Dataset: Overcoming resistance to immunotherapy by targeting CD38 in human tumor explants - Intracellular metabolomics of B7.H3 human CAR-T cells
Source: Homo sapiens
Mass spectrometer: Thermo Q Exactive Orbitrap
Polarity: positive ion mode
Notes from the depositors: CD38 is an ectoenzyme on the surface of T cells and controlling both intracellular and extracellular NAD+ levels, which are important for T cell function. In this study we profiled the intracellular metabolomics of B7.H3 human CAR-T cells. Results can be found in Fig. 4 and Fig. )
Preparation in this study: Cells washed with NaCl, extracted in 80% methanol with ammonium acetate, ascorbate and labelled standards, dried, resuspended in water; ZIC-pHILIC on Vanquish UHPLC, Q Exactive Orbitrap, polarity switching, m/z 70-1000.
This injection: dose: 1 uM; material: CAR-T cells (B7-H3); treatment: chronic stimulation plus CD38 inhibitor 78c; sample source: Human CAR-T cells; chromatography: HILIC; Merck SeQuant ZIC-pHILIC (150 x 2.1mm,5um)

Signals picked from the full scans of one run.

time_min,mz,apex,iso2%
2.80,214.071,2.8e6,-
2.82,111.055,8.9e6,-
2.82,213.087,5.7e6,-
2.82,206.066,4.1e6,-
2.82,188.093,4.0e6,-
2.82,154.098,3.7e6,-
2.87,149.071,2.1e7,-
2.89,190.098,1.2e7,-
2.89,157.061,3.8e6,-
2.91,166.098,1.9e8,-
2.91,195.077,4.7e6,-
2.91,158.118,4.4e6,-
2.95,128.051,4.7e6,4
2.95,74.060,2.8e6,-
2.97,102.055,3.1e7,-
2.99,83.060,6.0e6,-
3.01,155.082,2.9e7,1
3.03,243.098,9.5e7,1
3.03,134.081,6.0e7,-
3.03,186.076,3.8e6,-
3.05,123.055,1.8e7,-
3.07,201.087,3.0e6,-
3.11,140.082,2.8e6,-
3.15,246.170,1.6e7,1
3.15,141.066,8.8e6,-
3.15,90.055,7.7e6,-
3.17,200.056,9.4e6,-
3.17,188.080,4.9e6,-
3.19,85.076,2.9e6,-
3.20,192.087,7.5e7,-
3.20,120.066,2.1e7,-
3.22,216.050,4.2e6,-
3.22,118.086,3.8e6,-
3.22,136.087,3.1e6,-
3.24,184.108,4.8e6,-
3.24,156.066,3.1e6,-
3.28,113.071,9.1e6,-
3.34,232.082,8.8e6,2
3.34,187.071,7.6e6,-
3.34,85.076,3.3e6,-
3.40,288.119,4.0e6,-
3.46,326.125,2.9e6,-
3.50,112.087,7.0e6,-
3.50,118.086,3.8e6,-
3.50,137.082,3.1e6,-
3.54,185.092,5.7e7,1
3.54,222.097,8.1e6,-
3.54,207.074,2.7e6,-
3.54,85.076,2.6e6,-
3.59,169.061,1.0e7,-
3.61,124.087,1.2e7,-
3.61,202.071,9.7e6,-
3.61,184.061,5.7e6,-
3.61,85.076,3.4e6,-
3.61,98.071,3.2e6,-
3.63,187.060,3.7e6,-
3.63,245.066,3.5e6,-
3.65,200.056,1.3e7,1
3.67,113.071,6.6e7,-
3.69,127.087,3.3e7,-
3.69,95.060,5.2e6,-
3.69,145.072,2.9e6,-
3.71,171.077,1.3e7,-
3.71,199.080,5.6e6,-
3.71,195.077,4.3e6,-
3.73,213.087,6.1e6,-
3.73,170.081,4.8e6,21
3.77,131.034,4.2e6,-
3.79,125.071,4.3e6,-
3.79,118.086,3.8e6,-
3.81,143.082,1.7e7,-
3.85,150.076,1.2e7,10
3.87,244.129,3.2e6,-
3.92,296.124,2.6e6,-
3.94,215.066,2.8e6,6
3.96,279.059,9.5e6,-
3.96,85.076,5.3e6,-
3.96,343.114,3.0e6,-
4.02,118.086,3.7e6,-
4.02,180.078,3.1e6,-
4.08,215.103,9.0e6,-
4.08,252.108,6.9e6,-
4.08,230.066,3.6e6,-
4.10,85.076,5.3e6,-
4.10,103.087,2.7e6,-
4.12,74.060,3.2e6,-
4.14,257.077,6.4e7,-
4.14,162.076,9.3e6,-
4.14,232.082,7.5e6,-
4.16,83.060,4.7e6,-
4.18,180.087,5.7e8,1
4.18,143.082,1.4e7,-
4.18,74.060,3.7e6,-
4.19,258.080,6.8e6,2
4.23,120.066,7.3e6,-
4.23,180.095,4.1e6,-
4.25,284.060,5.4e6,-
4.25,302.071,2.9e6,4
4.27,157.097,1.7e7,-
4.27,368.136,8.1e6,2
